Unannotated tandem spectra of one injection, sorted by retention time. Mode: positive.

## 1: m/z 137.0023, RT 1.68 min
89.9848: 6
97.9960: 30
98.9847: 6
100.9325: 5
100.9944: 8
104.9808: 6
106.9985: 51
107.8754: 5
107.9839: 6
114.9831: 5
115.8618: 7
116.0049: 100
116.9686: 10
117.0041: 7
117.0386: 7
117.9294: 4
119.1014: 6
123.9892: 6
124.0335: 5
125.0103: 21
133.0249: 5
134.9403: 5

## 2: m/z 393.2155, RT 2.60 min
125.0235: 77
149.0214: 96
178.1318: 91
193.0917: 86
197.0522: 96
198.8862: 84
212.0516: 86
220.9436: 98
223.0993: 91
231.1363: 64
232.9551: 80
247.0580: 71
249.0702: 66
251.0369: 64
267.9052: 64
279.9225: 64
284.1165: 66
287.8790: 71
298.0321: 73
302.9511: 70
303.9426: 68
306.1461: 73
311.1841: 68
325.9624: 66
326.2283: 77
329.1787: 86
332.8898: 63
334.0345: 70
341.0872: 100
347.1938: 89
368.9177: 66
382.1016: 79
385.8060: 63
391.2032: 96

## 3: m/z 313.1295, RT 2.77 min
119.0467: 2
155.0648: 1
155.9895: 2
159.0650: 2
173.0584: 2
177.0552: 1
189.0427: 2
190.0619: 2
198.2048: 2
209.0745: 2
213.1775: 2
215.0522: 22
216.0531: 3
219.1695: 2
222.0276: 2
227.0611: 1
237.1111: 2
243.7629: 2
248.9069: 1
250.9392: 3
252.0311: 2
255.1589: 1
256.2695: 2
265.0660: 2
271.0937: 2
279.0376: 2
291.9722: 2
295.1943: 1
295.2267: 2
305.1198: 2
311.1437: 3
311.1827: 4
311.2733: 2
313.1259: 100

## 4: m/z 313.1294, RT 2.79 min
89.0187: 1
143.0315: 1
147.1036: 1
150.0483: 1
154.0875: 1
158.9619: 1
184.0742: 1
189.0974: 1
191.0536: 1
192.0423: 1
197.1249: 1
200.0413: 1
215.0514: 22
216.0547: 2
217.0828: 1
223.1082: 1
233.0645: 1
236.0839: 1
237.0889: 1
262.0712: 1
280.1523: 1
281.0090: 1
282.0741: 1
292.3600: 1
304.0953: 1
305.0746: 1
310.9665: 1
311.0683: 1
311.1102: 2
311.1413: 2
311.1889: 5
313.1253: 100

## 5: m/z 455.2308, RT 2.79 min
91.0542: 7
116.0713: 8
136.9781: 6
149.0627: 7
186.9200: 7
191.1003: 7
195.7944: 6
208.9911: 8
216.9919: 7
248.0944: 7
263.1418: 7
274.2680: 8
275.9778: 6
287.0736: 13
296.2004: 7
305.1563: 9
322.1187: 6
322.9478: 8
330.1326: 6
338.2192: 6
349.1805: 16
358.1952: 10
360.0280: 6
370.1763: 7
371.0613: 6
372.1085: 8
375.0883: 23
376.0853: 6
381.1725: 7
423.1936: 6
442.1799: 7
449.4531: 7
453.1442: 7
453.1766: 7
453.2162: 8
455.2244: 100

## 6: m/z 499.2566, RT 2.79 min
110.0311: 6
134.0592: 6
136.0620: 7
140.0744: 9
144.1021: 7
150.0958: 12
161.1145: 7
169.0995: 7
173.0637: 8
184.0796: 8
189.0919: 7
224.0650: 7
234.0955: 7
253.1064: 6
257.1303: 6
260.9288: 7
266.1103: 7
269.0432: 7
276.1299: 6
283.1681: 7
288.0816: 6
295.0781: 6
300.1004: 8
308.1222: 10
312.0553: 8
316.0969: 7
318.1002: 7
330.1217: 9
346.2223: 7
349.1825: 10
394.7338: 7
407.1135: 7
414.1664: 7
467.1989: 8
491.2059: 8
499.2494: 100

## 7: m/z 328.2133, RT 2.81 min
110.9808: 91
116.0735: 80
133.0841: 69
135.0518: 69
140.9850: 69
142.1523: 71
169.0866: 71
171.0225: 80
175.1143: 71
177.1161: 86
200.0735: 86
206.0330: 85
208.0571: 75
209.0572: 85
219.0994: 71
229.0927: 88
230.0933: 80
230.8974: 71
233.1122: 77
235.1136: 89
239.1586: 74
241.1044: 71
246.0706: 71
246.9923: 69
247.0580: 80
248.0537: 80
256.0561: 100
261.0510: 95
280.1290: 94
285.2776: 74
285.9375: 82
294.1709: 88
295.0576: 72
295.2285: 74
313.2024: 75
326.2321: 77

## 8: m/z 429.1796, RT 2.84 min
123.0886: 9
140.0650: 9
196.0340: 11
205.1169: 9
215.1550: 9
241.1478: 9
258.0151: 8
269.0792: 8
287.1402: 9
296.6939: 10
302.9686: 10
307.0801: 13
308.9136: 9
315.2131: 9
317.1049: 12
321.9653: 9
328.9947: 9
331.1205: 9
336.6694: 10
345.0833: 13
350.1957: 9
350.9223: 9
361.1012: 11
367.1884: 10
368.1558: 9
372.0798: 21
373.0497: 11
374.1729: 9
374.2076: 9
393.0791: 9
395.1215: 10
426.1856: 15
427.1732: 13
427.1793: 22
427.3056: 10
429.1744: 100

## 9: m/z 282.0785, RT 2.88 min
75.0794: 6
126.8390: 6
130.1641: 6
151.9483: 5
154.0899: 6
162.9734: 6
167.0768: 7
168.0970: 6
172.0755: 6
178.1212: 9
181.0788: 6
181.0975: 5
200.9992: 6
201.0370: 100
202.0379: 13
202.1380: 6
205.0844: 6
205.1319: 15
206.1305: 9
210.0309: 7
214.0762: 5
218.1143: 5
218.9879: 5
223.1349: 5
235.0166: 6
237.0674: 7
239.1062: 7
240.0272: 7
240.1104: 6
241.0704: 5
245.1630: 7
253.0335: 5
266.1525: 6
267.1566: 5
280.1259: 7
280.2305: 5

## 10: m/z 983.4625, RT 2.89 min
243.1156: 46
272.1202: 47
327.1455: 51
417.1728: 56
420.1770: 46
429.1733: 74
432.6699: 57
449.0945: 49
476.1598: 54
492.1723: 57
500.2149: 64
500.7170: 46
501.2152: 57
501.7143: 100
543.2448: 53
591.1101: 60
604.1085: 47
623.7469: 60
626.1746: 55
642.4631: 46
660.3118: 49
661.3148: 47
662.3109: 52
679.2465: 46
707.2916: 72
809.5866: 49
866.3674: 60
867.3413: 65
867.3987: 47
884.3724: 78
896.3893: 46
939.4291: 89
940.4610: 66
950.4327: 58
965.4318: 73
971.7906: 56

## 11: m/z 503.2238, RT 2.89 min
150.0899: 10
174.0967: 9
187.1160: 7
195.0544: 8
253.0589: 7
264.0465: 7
279.1048: 9
281.1258: 8
287.1300: 8
292.9591: 9
308.1307: 13
317.1131: 8
319.1825: 8
322.0723: 8
330.1367: 16
332.1242: 7
339.1275: 8
357.1565: 9
360.2054: 8
363.1460: 9
369.0898: 7
388.6647: 7
401.1192: 9
405.6613: 8
441.6737: 14
447.1988: 8
484.2840: 8
491.2119: 9
493.7054: 8
494.1742: 7
494.2096: 14
500.2069: 83
500.7121: 100
501.2091: 36
501.7204: 14
503.2180: 30

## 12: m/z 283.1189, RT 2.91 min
133.0930: 4
143.0555: 3
157.0462: 3
160.1437: 3
163.0376: 3
171.9765: 3
175.0803: 4
181.9960: 3
184.1527: 3
191.0923: 4
191.1281: 4
193.0775: 3
193.1694: 3
197.0923: 3
201.0371: 100
202.0360: 7
203.0384: 9
205.1314: 29
206.1339: 5
217.0391: 3
218.1119: 4
219.1385: 3
221.2221: 3
222.0130: 3
223.9892: 3
229.1351: 3
230.9972: 3
231.0587: 4
260.9934: 4
264.0630: 6
264.1470: 4
265.2543: 5
281.0727: 3
281.1394: 5
281.1714: 5

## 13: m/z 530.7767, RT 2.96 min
114.0564: 21
150.0912: 84
170.0965: 26
187.1117: 20
215.1159: 16
239.1774: 13
252.1716: 15
280.1341: 14
295.1654: 20
308.1275: 11
328.0969: 13
328.1493: 21
347.6833: 11
362.7020: 23
394.2325: 14
405.1530: 13
414.2420: 11
427.2279: 23
428.2329: 88
428.7356: 25
429.2309: 18
437.2191: 16
441.2177: 16
441.7303: 16
442.2244: 42
442.7335: 22
451.2391: 20
473.2686: 12
493.2105: 14
496.2098: 12
500.1428: 16
516.7772: 34
523.2703: 14
525.2712: 15
529.1979: 19
530.7715: 100

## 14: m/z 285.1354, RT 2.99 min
105.0315: 7
107.1138: 6
121.9916: 6
146.0702: 7
147.0772: 11
159.1179: 8
163.1469: 6
165.0409: 6
171.1112: 6
172.0156: 8
179.0495: 7
183.0242: 6
192.1473: 6
201.0377: 100
202.0422: 6
203.0482: 7
204.9945: 6
205.0828: 9
205.1284: 6
211.0496: 7
212.0576: 6
213.1196: 6
215.0734: 6
218.0928: 7
220.0917: 6
221.0001: 6
236.1279: 6
237.1565: 6
249.1552: 8
254.0795: 8
264.0014: 8
269.0696: 7
271.1562: 7
281.9742: 7
283.1018: 7
283.1260: 13

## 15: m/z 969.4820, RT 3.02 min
150.0899: 8
215.1113: 8
219.1196: 7
243.1110: 8
245.1912: 8
251.1443: 7
254.1143: 7
266.1624: 8
291.1297: 9
295.1638: 8
336.1403: 7
395.2443: 7
413.2802: 9
416.2347: 8
417.2178: 8
420.1809: 9
421.1985: 7
426.1588: 7
430.2850: 10
440.2323: 9
457.1389: 8
485.1913: 7
493.2151: 9
500.2448: 8
509.1245: 9
524.3220: 7
540.9979: 8
559.2329: 7
628.5576: 9
670.2783: 7
694.3026: 7
717.9284: 8
797.4423: 9
951.4586: 12
966.4944: 8
969.4736: 100

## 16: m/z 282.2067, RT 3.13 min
72.0366: 4
96.0896: 4
131.0831: 4
140.0346: 5
161.0137: 5
161.0910: 5
167.0616: 5
181.0387: 5
181.0844: 6
189.1579: 4
193.0339: 5
194.9852: 5
196.0370: 4
199.0192: 11
199.1335: 6
200.0297: 5
201.0351: 5
203.0560: 4
203.1027: 9
205.1078: 4
206.1015: 4
218.0899: 5
230.0397: 5
235.1322: 5
236.1739: 5
243.0212: 4
245.2475: 5
250.1174: 4
252.0283: 6
261.1285: 5
265.1150: 5
274.9675: 5
275.9319: 5
276.0080: 5
282.2032: 100

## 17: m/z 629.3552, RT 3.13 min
175.0935: 7
197.1168: 8
207.0941: 8
217.1065: 8
275.0696: 9
282.2316: 7
283.1718: 7
300.1594: 7
301.1739: 8
308.0506: 8
334.1768: 9
336.2354: 7
346.2117: 7
349.0724: 7
369.7061: 8
376.1390: 7
383.0168: 9
387.0701: 7
392.1253: 9
395.2960: 7
398.0863: 7
416.1862: 8
425.0712: 8
443.0011: 8
487.1322: 7
498.7152: 7
506.0211: 8
507.8043: 7
531.2667: 17
547.3813: 7
549.0792: 7
582.1124: 7
608.7747: 7
612.8765: 8
623.6036: 7
629.3477: 100

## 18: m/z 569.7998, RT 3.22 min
140.1080: 40
150.0910: 43
168.1012: 37
169.1044: 14
215.1190: 27
223.1405: 14
243.1141: 20
251.1391: 14
264.1209: 11
295.1633: 17
297.1211: 14
308.1246: 21
334.1764: 14
417.2083: 16
417.7191: 15
420.1935: 23
431.7226: 14
436.2432: 34
437.2391: 11
448.7373: 14
459.1408: 12
467.2559: 22
467.7519: 13
470.6842: 11
481.2544: 30
481.7538: 35
506.7297: 11
512.2726: 11
529.6180: 11
555.7969: 70
556.2955: 76
556.7997: 17
557.2867: 14
567.2664: 17
567.3345: 11
569.7930: 100

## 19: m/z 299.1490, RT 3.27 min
81.0050: 3
101.1160: 2
123.0826: 3
127.1021: 3
142.1595: 12
159.9329: 2
164.1478: 2
179.9675: 3
186.0813: 2
197.0254: 2
197.9766: 2
198.0880: 2
203.1051: 2
215.0518: 69
215.0928: 2
215.8455: 2
216.0572: 8
219.1010: 2
234.1059: 4
235.1637: 3
240.9908: 3
246.0907: 3
252.9147: 3
257.0775: 3
257.2562: 4
273.0613: 3
283.1864: 2
285.0648: 3
288.0798: 2
288.2014: 2
297.1316: 6
297.1718: 6
299.1465: 100

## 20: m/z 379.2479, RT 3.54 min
117.0518: 3
119.0410: 3
121.0294: 3
135.1198: 4
157.0820: 3
164.0667: 3
165.0674: 3
171.0835: 4
183.9998: 3
187.1009: 3
190.0824: 3
222.9968: 3
226.8887: 3
243.1342: 3
252.1055: 3
262.2212: 3
282.2766: 3
299.1792: 3
308.0313: 3
310.1024: 3
321.1573: 3
324.0489: 3
327.1585: 3
332.1337: 3
335.0887: 3
339.1151: 3
341.4130: 3
345.2404: 5
357.1251: 3
359.1248: 3
359.6985: 4
368.7139: 3
370.1750: 3
377.2320: 6
377.7328: 3
379.2448: 100

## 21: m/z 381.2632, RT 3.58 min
107.0835: 1
149.0151: 1
181.9299: 1
187.0355: 1
191.0828: 1
192.9464: 1
199.1290: 1
205.0070: 1
213.0569: 1
252.0422: 1
272.1548: 1
277.0883: 1
279.1192: 1
287.1656: 1
297.0489: 1
299.1104: 1
300.0886: 1
300.1610: 1
309.1744: 1
331.2240: 1
338.9941: 1
341.1600: 1
349.1448: 1
350.1582: 1
350.3022: 1
351.1631: 1
353.9917: 1
354.9284: 1
364.2984: 1
377.7057: 1
378.7661: 1
379.2454: 14
381.2603: 100

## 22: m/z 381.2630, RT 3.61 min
105.8802: 1
132.0494: 2
161.1334: 1
167.9279: 2
177.1252: 1
222.0795: 2
223.1217: 1
224.0590: 2
226.0353: 1
226.9544: 1
237.0783: 1
250.9315: 1
280.0976: 1
287.0072: 1
298.8868: 1
299.0932: 1
305.0958: 2
330.2000: 1
340.1420: 1
341.1107: 2
341.6632: 1
343.1803: 1
347.1584: 1
348.2940: 2
349.1412: 1
350.1610: 2
350.6605: 1
358.8759: 1
359.9550: 1
360.0456: 1
363.2130: 1
366.3060: 1
378.3791: 1
379.2450: 16
381.2615: 100

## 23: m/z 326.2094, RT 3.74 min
69.9229: 6
142.0191: 5
144.0338: 6
178.0428: 7
187.0111: 6
201.7944: 7
204.8789: 7
214.0835: 6
223.1514: 7
227.2022: 5
239.1281: 9
239.2218: 7
257.1416: 19
266.1511: 6
266.1770: 10
270.2385: 19
275.1478: 10
284.7025: 7
285.0450: 8
285.1190: 5
285.1593: 6
285.2796: 10
288.2500: 6
293.1723: 7
305.7062: 7
307.2258: 100
307.3526: 6
307.7292: 47
308.2289: 8
308.3073: 9
308.7408: 8
309.7381: 7
316.2299: 23
316.7332: 12
317.2378: 11
320.7188: 7

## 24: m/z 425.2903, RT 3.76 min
110.1028: 5
117.0884: 6
119.0909: 5
136.1186: 5
140.0658: 5
187.0409: 5
215.0848: 23
216.0913: 6
217.1051: 5
217.1369: 5
225.8945: 7
229.0640: 6
242.2072: 5
257.1399: 5
270.2409: 7
292.2291: 6
310.1619: 4
310.2358: 17
311.2425: 7
312.2050: 4
319.2307: 11
330.2395: 5
355.1317: 6
365.3169: 4
373.1904: 6
382.2247: 7
388.1803: 6
389.1926: 5
390.1083: 5
402.1617: 7
405.0549: 6
407.1482: 6
413.6873: 6
415.4336: 4
422.2276: 4
425.2858: 100

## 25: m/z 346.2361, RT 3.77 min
144.0351: 11
146.0132: 6
162.0439: 6
162.9775: 6
191.1015: 10
203.0457: 5
227.2065: 6
239.1263: 15
240.1336: 5
257.1407: 22
262.1051: 6
267.1909: 7
270.2420: 19
271.2419: 10
275.1513: 23
276.1681: 6
307.2261: 100
307.3017: 6
307.3540: 6
307.6911: 7
307.7288: 36
307.8630: 8
308.2277: 14
316.2271: 29
316.7377: 11
317.2407: 7
318.2004: 6
318.2324: 6
320.9325: 6
325.2320: 6
326.2007: 6
327.7402: 11
328.2381: 10
344.1305: 9
344.2106: 10
346.2341: 17

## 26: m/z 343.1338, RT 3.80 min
106.0870: 5
119.0344: 6
137.0931: 5
139.0057: 5
150.1663: 4
162.9902: 4
164.0895: 8
164.1635: 6
171.0210: 4
237.0811: 4
245.0929: 4
265.1260: 5
266.0860: 6
272.9827: 5
275.8539: 4
280.1074: 4
285.1994: 6
293.1245: 4
300.1635: 4
302.1120: 5
307.2244: 16
307.3470: 4
307.7286: 8
313.1268: 4
315.0454: 4
316.2291: 11
317.1719: 4
318.1826: 5
323.2590: 5
326.2207: 4
340.2923: 4
341.1151: 5
341.1702: 6
341.1996: 5
341.2364: 4
343.1297: 100

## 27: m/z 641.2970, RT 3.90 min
183.0050: 8
270.2375: 10
288.2455: 6
291.2705: 10
304.9479: 5
310.2355: 8
330.7748: 8
337.0840: 7
342.0455: 7
343.1307: 100
344.1320: 19
344.9444: 6
345.1261: 10
345.2365: 5
346.1170: 9
350.1046: 7
355.1269: 6
360.0905: 5
361.1464: 6
362.9321: 5
380.1964: 6
471.2943: 6
520.0547: 6
601.0883: 6
624.3024: 6
639.3082: 9

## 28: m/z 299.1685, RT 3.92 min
61.0094: 7
91.0537: 14
105.0748: 8
119.0903: 8
133.1009: 7
141.1654: 14
149.0320: 8
159.0075: 11
160.0135: 10
167.0186: 7
175.0916: 7
180.9807: 7
185.0256: 13
191.0354: 8
205.9679: 8
213.0422: 8
214.9110: 7
219.1413: 7
222.2572: 10
223.0976: 7
241.1676: 10
243.1340: 7
249.0646: 9
257.2435: 16
258.9891: 8
267.0573: 8
267.1907: 10
268.1414: 9
269.1321: 10
270.1328: 9
270.9839: 7
276.1117: 9
281.1600: 23
296.9423: 7
297.1196: 8
299.1660: 100

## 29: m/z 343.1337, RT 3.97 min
65.0118: 2
142.1033: 2
157.8110: 1
159.0032: 1
185.0242: 1
193.8623: 1
195.0973: 1
207.0320: 1
245.1832: 1
249.2319: 2
252.1685: 1
258.0549: 1
263.9316: 1
264.1224: 1
271.8888: 1
276.1216: 1
283.1609: 1
297.0806: 1
299.1664: 2
300.1674: 7
301.1625: 3
302.0427: 1
302.1707: 1
309.3492: 1
310.6631: 1
317.1744: 4
318.1777: 5
319.1783: 2
320.0346: 1
326.0721: 1
328.0407: 1
336.9123: 1
341.1629: 1
341.2050: 2
343.1311: 100

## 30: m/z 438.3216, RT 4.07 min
133.9424: 5
309.1599: 5
337.1169: 12
338.1277: 4
338.3087: 4
342.1113: 4
351.0767: 4
355.1229: 23
357.2898: 4
358.8940: 4
359.8296: 4
370.7833: 4
373.1367: 20
374.1480: 6
376.1789: 4
378.1324: 5
387.6746: 4
389.1335: 4
391.1464: 29
392.1471: 5
393.1440: 5
394.1351: 4
395.1430: 5
396.1438: 24
397.0996: 5
403.1317: 12
405.6512: 4
409.1486: 8
412.1171: 8
413.1364: 7
414.1573: 13
415.1643: 9
416.1454: 5
432.1723: 10
432.2167: 4
438.3172: 100

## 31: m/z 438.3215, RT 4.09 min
125.9828: 6
153.0673: 6
256.9594: 5
257.1923: 6
275.9230: 7
289.0195: 6
302.9977: 6
329.9679: 7
337.1133: 18
355.1208: 24
357.1419: 8
367.9341: 6
373.1305: 22
378.1387: 14
385.1321: 5
391.1433: 33
394.1418: 5
394.7477: 5
396.1154: 6
396.1506: 8
397.0918: 6
399.1605: 5
403.1342: 6
405.0944: 5
409.1529: 11
412.1222: 11
412.8048: 7
413.1226: 12
414.0025: 6
414.1602: 28
415.1616: 14
416.1747: 6
431.1047: 6
431.1336: 10
432.1341: 10
438.3167: 100

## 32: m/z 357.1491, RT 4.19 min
137.8909: 3
214.0656: 3
224.0794: 2
226.7894: 4
229.9439: 3
236.0065: 3
253.0506: 3
254.2518: 3
255.0489: 2
262.8978: 3
263.9928: 2
275.1962: 3
285.1721: 2
288.9111: 3
293.2174: 2
295.1650: 2
295.7328: 3
297.6764: 3
300.0639: 3
302.0251: 3
306.0884: 3
312.7392: 3
313.1828: 5
313.2426: 3
314.1861: 5
315.1892: 2
316.1869: 3
320.8964: 3
331.1945: 2
332.0279: 3
332.1942: 2
333.1963: 3
355.1341: 2
355.2165: 3
355.2679: 4
357.1471: 100

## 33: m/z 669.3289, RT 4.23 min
226.9423: 6
281.2808: 6
337.1788: 7
343.1434: 11
351.4163: 6
353.2017: 7
357.1456: 100
358.1470: 37
360.1507: 8
369.1414: 6
371.1650: 9
375.1543: 12
406.2981: 8
482.4097: 6
524.1194: 7
543.7858: 6
551.3574: 6
556.0823: 8
561.1100: 8
569.3184: 6
579.3525: 6
594.0294: 7
611.2985: 7
617.6472: 7
618.1270: 9
621.1685: 7
627.3238: 6
629.3740: 7
630.4028: 6
639.8261: 7
645.1932: 7
648.4981: 6
650.3085: 6
655.2913: 9
666.2689: 8
667.3817: 8

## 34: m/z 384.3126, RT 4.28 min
106.0863: 21
107.0897: 4
133.0988: 4
135.1175: 4
136.9790: 4
141.1254: 4
152.9273: 4
156.1407: 4
161.1030: 4
183.1425: 5
190.1208: 5
191.0851: 4
214.9171: 4
224.9684: 7
230.8929: 5
235.0999: 4
259.1047: 4
301.7214: 4
312.1172: 4
314.8372: 5
325.0527: 4
326.8779: 5
333.2117: 4
343.1322: 4
343.1840: 4
348.3125: 5
353.0564: 4
356.1067: 4
360.2532: 4
366.3000: 100
367.3032: 22
368.3073: 7
369.1497: 5
369.2988: 4
373.2328: 5
384.3111: 93

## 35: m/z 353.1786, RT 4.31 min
91.0548: 9
104.0615: 6
105.0729: 7
107.0506: 6
125.0978: 7
129.8246: 6
152.9962: 8
160.1293: 6
161.1333: 5
171.0094: 6
185.0379: 5
209.9516: 7
231.2135: 6
257.1034: 5
259.2137: 7
275.1307: 5
277.1877: 7
295.1721: 6
296.1750: 6
305.7410: 6
312.8700: 9
313.1823: 100
313.2925: 7
314.1208: 6
314.1794: 14
315.1852: 6
320.1812: 7
329.0835: 6
330.3265: 6
331.1947: 62
332.1935: 16
333.0701: 8
333.1991: 6
340.8176: 6
351.1872: 8
351.2639: 6

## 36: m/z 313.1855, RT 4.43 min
78.9618: 5
80.0869: 6
97.0128: 5
101.0005: 6
105.0726: 6
130.0783: 5
140.9998: 6
147.1107: 7
159.0081: 7
171.0168: 8
185.0294: 7
191.0473: 5
199.0383: 7
199.0835: 6
213.0523: 9
215.8276: 5
235.1361: 5
250.9371: 7
255.2330: 8
257.1286: 5
259.2225: 5
270.1356: 6
275.1729: 8
289.0598: 6
289.1339: 5
291.8272: 5
295.1724: 11
310.0806: 5
311.0660: 6
311.1783: 6
311.2130: 5
313.1822: 100

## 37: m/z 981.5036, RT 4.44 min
199.1962: 6
272.1180: 5
335.1650: 6
355.0737: 5
357.1468: 100
358.1465: 47
359.1450: 6
360.1447: 5
375.1719: 6
453.1285: 8
516.2487: 6
522.1934: 8
660.3177: 5
667.3317: 6
669.3192: 17
670.3416: 9
741.8220: 5
753.2805: 8
831.2893: 6
944.0002: 4
957.3755: 6
979.5488: 5

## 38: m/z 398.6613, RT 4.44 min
142.0153: 5
163.2109: 4
179.1646: 6
201.0990: 4
235.2061: 5
240.0929: 5
245.1484: 4
285.0644: 6
306.7953: 6
312.0390: 4
333.1999: 5
357.1467: 100
357.1993: 7
358.1470: 28
359.1497: 12
375.1636: 5
376.1748: 5

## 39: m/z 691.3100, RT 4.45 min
135.0478: 4
292.0992: 4
303.9682: 5
313.1297: 4
335.1570: 4
336.1707: 5
337.1664: 4
353.1778: 3
357.1457: 79
358.1451: 13
359.1473: 12
360.1483: 3
363.1210: 4
369.1449: 4
383.1621: 4
410.2007: 4
412.7600: 4
431.1208: 5
469.2049: 6
477.2350: 3
555.1107: 4
576.7013: 4
602.0439: 4
607.3632: 4
622.0262: 3
623.1136: 4
628.3304: 5
633.7593: 4
642.2742: 4
652.0192: 4
684.3572: 4
685.3359: 3
689.5311: 3
691.3026: 100

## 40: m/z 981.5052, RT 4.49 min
133.9792: 6
266.7709: 6
333.1819: 5
357.1465: 100
358.1499: 21
359.1445: 9
375.1520: 6
376.1479: 6
387.1535: 6
398.1709: 6
552.1890: 5
669.3184: 20
670.3261: 4
676.3586: 6
686.3530: 4
691.3147: 7
703.2933: 4
874.2487: 6
900.8733: 5
915.2893: 6
939.9750: 6
979.9386: 6

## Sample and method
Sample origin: Cyanobacteria
Acquired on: maXis
Preparation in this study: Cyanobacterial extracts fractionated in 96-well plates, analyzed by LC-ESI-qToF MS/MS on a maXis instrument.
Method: LC-ESI-qToF MS/MS, maXis
Dataset: Cyanobacteria
